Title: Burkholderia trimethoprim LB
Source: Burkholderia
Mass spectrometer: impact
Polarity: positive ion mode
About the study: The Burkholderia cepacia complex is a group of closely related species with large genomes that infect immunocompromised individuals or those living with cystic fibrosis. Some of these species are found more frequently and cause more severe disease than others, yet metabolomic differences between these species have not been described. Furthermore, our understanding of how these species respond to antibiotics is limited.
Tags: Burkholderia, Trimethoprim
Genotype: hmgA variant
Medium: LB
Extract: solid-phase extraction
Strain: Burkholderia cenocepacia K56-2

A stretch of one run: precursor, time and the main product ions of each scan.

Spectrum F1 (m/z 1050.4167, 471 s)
383.2283,999|1050.4120,873|229.1542,338|790.4121,307|261.0063,252|384.2318,186|261.1232,137|791.4148,133|286.1757,129|408.1919,106|530.2969,105|233.1278,79|120.0804,52|627.3491,47|245.1279,38|230.1578,38|562.2662,37|155.0813,36|531.2995,33|262.0094,31|70.0651,27|337.2227,27|792.4202,26|505.2435,26|263.0038,25|385.2346,24|136.0752,23|409.1952,23|217.1330,23|365.2191,21|252.1355,21

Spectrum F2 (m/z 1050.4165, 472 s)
383.2282,999|1050.4113,850|229.1544,304|790.4114,299|261.0067,264|384.2315,190|286.1756,143|261.1231,140|791.4137,127|530.2970,109|408.1916,102|233.1285,74|120.0805,54|245.1282,44|562.2639,41|627.3506,39|155.0813,37|505.2447,35|230.1576,33|337.2232,31|531.2999,30|262.0093,29|70.0648,27|263.0033,27|792.4178,26|365.2177,25|136.0754,25|409.1960,24|217.1335,23|396.0756,21|270.1442,21|262.1267,21|385.2347,20

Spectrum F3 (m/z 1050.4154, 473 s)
383.2288,999|1050.4116,632|229.1544,320|261.0070,267|790.4128,231|384.2321,186|286.1763,151|261.1235,142|530.2979,124|408.1917,106|791.4154,105|233.1284,78|120.0805,49|245.1275,49|627.3508,46|562.2656,41|505.2448,40|155.0815,39|230.1573,35|70.0652,33|531.3019,31|262.0102,30|217.1337,26|263.0026,26|337.2236,26|136.0752,24|409.1946,24|792.4191,22|365.2185,22|396.0760,22|385.2342,22|227.0200,22|262.1273,22|399.2018,21|270.1445,21|287.1797,21

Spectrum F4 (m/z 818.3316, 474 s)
360.1915,999|261.0063,828|818.3271,608|263.1389,538|70.0647,202|361.1949,167|245.1147,126|227.0196,120|262.0098,119|229.1545,116|263.0024,115|199.0240,105|264.1416,87|215.1389,71|230.1137,59|558.3287,57|244.1291,49|195.1138,48|86.0955,47|816.3333,46|126.0554,45|199.1433,43|120.0805,43|183.1489,42|327.2086,39|326.2067,39|72.0803,36|302.0347,31|116.0701,29|197.1270,29|110.0710,28

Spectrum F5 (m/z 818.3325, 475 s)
360.1915,999|261.0069,739|818.3264,583|263.1387,511|70.0648,187|361.1947,154|227.0196,129|229.1548,110|245.1143,105|262.0097,88|263.0027,82|215.1387,81|264.1429,59|230.1130,59|199.0246,49|126.0553,47|195.1122,45|86.0967,45|199.1431,44|326.2081,44|116.0700,38|558.3259,36|120.0798,34|244.1303,31|227.1030,30|244.1657,29

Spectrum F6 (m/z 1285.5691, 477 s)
1285.5638,999|1025.5653,337|682.3916,195|1026.5688,168|683.3950,66|926.4977,63|261.0074,58|472.2400,56|332.0807,49|1027.5721,49|554.3340,41|344.1810,40|927.5006,35|583.3224,29|441.2488,23|455.2648,23|197.1283,23|942.3900,18|486.2686,14|829.4461,13|454.2285,13|943.3925,13|555.3358,12|342.1800,12|455.2155,12|684.3967,11|928.5057,11|457.1283,11|473.2426,10|294.1824,10|584.3290,9|345.1846,9|654.3965,9|229.1541,8|263.0028,8|169.1337,7

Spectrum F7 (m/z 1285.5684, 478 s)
1285.5651,999|1025.5640,315|682.3911,209|1026.5673,178|683.3939,78|926.4963,77|1027.5696,52|261.0072,46|554.3336,43|332.0804,43|472.2389,43|344.1805,38|927.5013,37|583.3229,27|441.2484,22|942.3911,20|455.2647,19|197.1283,18|829.4426,15|555.3326,13|684.3976,13|486.2689,13|473.2432,13|1028.5748,11|584.3246,11|943.3963,11|454.2290,10|654.3958,9|333.0826,8|457.1280,8|455.2188,8|571.3580,8|345.1836,8|262.0097,8|928.5004,8|342.1823,7

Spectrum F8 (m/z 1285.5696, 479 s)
1285.5643,999|682.3915,355|1025.5642,349|1026.5680,202|683.3957,122|472.2400,80|554.3331,79|926.4968,78|261.0067,74|332.0808,69|583.3232,58|1027.5679,52|344.1813,48|927.4982,38|441.2489,30|455.2653,28|197.1283,28|942.3920,27|486.2720,23|684.3990,23|555.3373,20|584.3273,19|829.4431,17|454.2305,17|654.3978,16|473.2436,16|169.1344,15|455.2160,14|571.3616,14|342.1819,13|585.3276,13|457.1284,12|294.1821,12|928.5034,11|943.3977,11|413.2552,10

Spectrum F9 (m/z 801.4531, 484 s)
360.1917,999|361.1955,219|229.1552,210|245.1133,204|801.4497,188|263.1400,147|344.1814,120|70.0651,113|696.4008,106|799.7945,104|215.1385,103|261.0069,100|799.4581,99|230.1136,84|696.9020,73|583.3273,67|197.1285,64|799.1258,64|227.1021,49|211.1439,46|195.1154,44|116.0715,43|183.1502,38

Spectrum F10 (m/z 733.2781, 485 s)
229.1547,999|261.0071,738|733.2752,641|217.1336,213|227.0190,177|70.0651,163|199.0246,125|245.1280,113|230.1584,101|262.0101,97|263.0036,72|473.2765,62|376.2232,47|183.1501,34|245.9840,34|218.1379,32|330.0641,31|211.9950,29|120.0806,28|86.0970,22

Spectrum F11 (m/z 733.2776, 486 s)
229.1549,999|261.0074,812|733.2754,533|217.1335,201|227.0197,181|70.0651,152|199.0246,144|230.1578,115|245.1286,104|262.0102,95|263.0040,77|473.2764,49|376.2241,48|245.9843,40|330.0654,37|211.9962,32|183.1496,27|218.1378,21

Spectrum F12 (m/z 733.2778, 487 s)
229.1544,999|261.0069,803|733.2740,551|217.1332,218|227.0192,187|70.0649,153|199.0242,142|230.1576,112|245.1280,106|262.0100,99|263.0031,77|473.2755,61|376.2228,60|330.0642,42|245.9835,42|211.9959,36|218.1367,24|213.0030,24|183.1491,23|228.0219,21

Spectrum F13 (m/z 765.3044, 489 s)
229.1544,999|261.0070,740|765.3024,438|70.0649,145|227.0197,142|199.0241,128|230.1577,108|262.0100,91|136.0750,64|263.0038,61|249.1603,57|505.3008,51|245.1142,48|86.0960,42|245.9838,41|183.1490,39|211.9967,32|244.1295,30|344.1814,29|537.1566,28|215.1380,24|230.1151,23|630.3720,21|217.1347,20

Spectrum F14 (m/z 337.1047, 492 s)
337.1038,999|289.1003,340|275.0850,334|290.1068,275|307.0565,253|273.1060,209|274.9371,95|276.0881,70|259.9123,51

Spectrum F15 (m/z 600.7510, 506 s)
230.1133,999|70.0651,255|229.1550,241|334.0572,153|365.2183,145|337.2246,117|183.1499,91|155.0822,89|252.1340,74|231.1160,72|261.0070,68|217.1337,49|213.0863,46|116.0698,44|86.0961,36

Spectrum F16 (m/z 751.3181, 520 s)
284.0775,999|229.1552,552|228.0153,356|751.3160,351|70.0650,191|285.0802,129|523.1672,122|309.1455,116|245.1142,107|244.1305,104|261.0085,102|183.1498,78|230.1587,73|286.0731,62|409.1265,61|734.2912,56|86.0962,48|215.1385,47|749.3083,47|263.1388,42|312.0722,37|212.1029,37|230.1136,34|211.1447,33|110.0717,30

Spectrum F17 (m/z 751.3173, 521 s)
284.0780,999|229.1552,566|751.3140,380|228.0147,320|70.0650,162|261.0070,159|285.0800,129|245.1134,114|309.1457,102|523.1686,101|230.1588,80|244.1304,74|749.3073,72|183.1496,71|409.1269,64|734.2866,61|286.0740,60|212.1043,52|230.1146,52|211.1445,51|116.0695,49|215.1383,45|263.1424,37|86.0963,37|217.1335,33

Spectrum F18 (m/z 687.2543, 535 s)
284.0773,999|229.1539,365|70.0650,181|285.0785,141|687.2493,132|316.0481,110|572.1901,106|116.0698,105|284.0414,91|326.2053,83|335.1516,80|409.1248,79|183.1503,68|286.0768,65|211.1431,50|233.1284,49|261.0055,48|230.1136,40|86.0957,39

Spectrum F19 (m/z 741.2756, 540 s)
229.1545,999|338.0630,349|70.0651,183|230.1582,120|741.2723,115|269.0050,110|339.0494,101|366.0588,73|183.1493,59|340.0583,40|513.1241,37|116.0707,37|261.0068,25

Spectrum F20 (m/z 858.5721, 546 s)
585.3643,999|512.3115,362|312.1592,313|586.3671,281|330.1706,257|555.3674,218|397.2139,108|348.1816,96|513.3154,88|229.1551,75|313.1628,65|587.3719,63|384.2054,61|411.2277,59|468.2986,57|399.2264,55|556.3694,54|331.1730,38|313.1189,35|70.0650,35|301.1802,33|283.1688,32|470.2949,30|282.1613,28|398.2152,27|439.2614,26|261.0061,24|300.1099,23|183.1488,21

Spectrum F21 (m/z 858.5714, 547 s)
585.3641,999|512.3123,387|312.1594,346|586.3671,294|330.1700,251|555.3665,246|397.2125,129|513.3151,102|348.1807,88|384.2039,68|556.3681,65|468.2973,59|313.1619,56|411.2275,52|399.2276,51|331.1734,48|229.1546,47|587.3688,44|300.1110,38|313.1175,36|470.2921,36|398.2179,34|439.2593,34|70.0652,30|245.1135,26|469.3066,26|283.1681,25|301.1799,24|282.1617,23|523.3516,22

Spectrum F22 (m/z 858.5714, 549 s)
585.3647,999|312.1597,539|512.3122,510|330.1706,331|586.3679,301|555.3671,241|397.2124,157|513.3158,120|384.2042,110|348.1812,107|399.2282,80|313.1631,78|468.2982,70|556.3707,69|411.2290,62|331.1731,54|587.3691,54|439.2609,49|313.1194,49|229.1552,46|398.2171,46|283.1685,45|300.1116,39|282.1617,38|470.2941,29|469.3047,27|301.1797,23|300.1720,23|349.1842,21|417.2389,20

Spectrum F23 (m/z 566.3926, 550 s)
296.1948,999|179.1283,313|244.2148,295|223.1421,285|211.1182,171|266.1968,116|157.1463,99|297.1984,95|95.0341,62|312.1596,50|227.2126,49|555.3672,44|330.1703,41|245.2172,41|108.0421,40|512.3121,31|274.2127,30|194.1158,27|180.1333,25|110.0576,21|122.0577,21

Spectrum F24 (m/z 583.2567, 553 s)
583.2524,999|304.1177,297|312.1600,197|555.3636,189|280.1439,176|330.1691,149|402.1783,116|251.1175,109|568.2289,74|581.1232,68|319.1262,68|282.1600,61|403.1864,55|215.1382,53|374.1495,52|348.1801,52|306.1579,51|343.1265,49|213.0037,49|414.0817,49|234.0564,43|70.0646,42|281.1468,37|305.1202,36|300.1706,35|284.0758,35|278.1263,29|301.1176,28|415.0841,28|245.1044,28|356.1756,27|229.1535,27|387.1571,27|301.1776,25

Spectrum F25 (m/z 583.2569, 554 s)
583.2534,999|304.1181,268|280.1443,185|402.1805,140|312.1593,136|251.1182,114|330.1683,106|555.3654,97|581.1260,94|319.1291,91|234.0584,71|568.2297,71|343.1287,70|213.0029,69|414.0809,67|403.1846,56|306.1598,56|282.1611,52|374.1487,50|215.1385,47|356.1747,44|305.1228,43|281.1465,42|387.1576,39|307.1656,39|415.0836,37|284.0759,35|70.0651,33|278.1280,33|348.1811,33|569.2322,33|214.0068,22

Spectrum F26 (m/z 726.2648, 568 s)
229.1551,999|323.0529,287|70.0653,137|230.1583,98|726.2638,56|324.0557,49|351.0487,35|183.1498,33|376.2592,31|374.1629,25|325.0512,22

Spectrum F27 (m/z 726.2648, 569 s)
229.1548,999|323.0520,298|70.0651,169|230.1584,115|376.2610,96|374.1617,92|183.1499,68|726.2626,65|351.0489,48|326.2080,44|324.0535,42|211.1453,31|325.0501,29|116.0709,26|261.0069,20

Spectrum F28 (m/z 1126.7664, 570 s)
376.2600,999|751.5115,226|377.2635,215|752.5151,104|270.0623,27|1124.4802,26|395.1094,25|378.2668,23|394.2698,22|753.5164,20

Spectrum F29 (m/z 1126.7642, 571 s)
376.2600,999|751.5120,234|377.2632,207|752.5140,105|270.0616,35|395.1100,33|1124.4800,29|378.2668,25|394.2710,23

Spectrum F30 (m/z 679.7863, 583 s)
230.1132,999|70.0653,154|679.7825,117|231.1150,89|330.0654,85|493.1277,74|229.1551,61|261.0078,50|521.1218,46|337.2213,45|213.0867,41|116.0700,38|133.0596,37|183.1484,36
